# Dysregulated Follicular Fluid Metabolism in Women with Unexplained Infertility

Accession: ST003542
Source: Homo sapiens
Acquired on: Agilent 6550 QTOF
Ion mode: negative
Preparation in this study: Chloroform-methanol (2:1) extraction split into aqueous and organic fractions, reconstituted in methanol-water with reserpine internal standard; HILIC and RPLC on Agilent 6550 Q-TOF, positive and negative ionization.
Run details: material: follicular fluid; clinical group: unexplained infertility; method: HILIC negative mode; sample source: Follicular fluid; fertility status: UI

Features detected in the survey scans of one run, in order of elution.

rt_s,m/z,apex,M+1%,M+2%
275,711.012,1.4e3,-,-
275,798.027,1.2e3,-,-
279,844.028,1.1e3,-,-
279,732.021,1.1e3,-,-
282,598.281,1.7e3,-,-
282,569.469,1.5e3,-,-
282,673.017,1.2e3,-,-
284,590.253,1.2e3,-,-
287,932.033,1.1e3,-,-
287,635.014,1.1e3,-,-
289,717.019,1.7e3,-,-
289,840.025,1.6e3,-,-
289,866.033,1.5e3,-,-
289,996.043,1.5e3,-,-
289,569.010,1.1e3,-,-
289,748.017,1.0e3,-,-
292,870.035,1.5e3,-,-
292,465.352,1.5e3,-,-
292,952.041,1.4e3,-,-
292,970.045,1.4e3,-,-
292,645.009,1.3e3,-,-
292,818.028,1.2e3,-,-
292,906.033,1.1e3,-,-
292,714.029,1.1e3,-,-
292,742.020,1.1e3,-,-
293,860.034,1.6e3,-,-
293,757.020,1.5e3,-,-
293,910.038,1.5e3,-,-
293,940.036,1.4e3,-,-
293,788.026,1.4e3,-,-
293,730.021,1.2e3,-,-
293,746.024,1.2e3,-,-
293,599.010,9.9e2,-,-
294,719.017,1.7e3,-,-
294,858.032,1.6e3,-,-
294,814.031,1.4e3,-,-
294,944.038,1.4e3,-,-
294,948.042,1.4e3,-,-
294,884.037,1.4e3,-,-
294,914.032,1.4e3,-,-
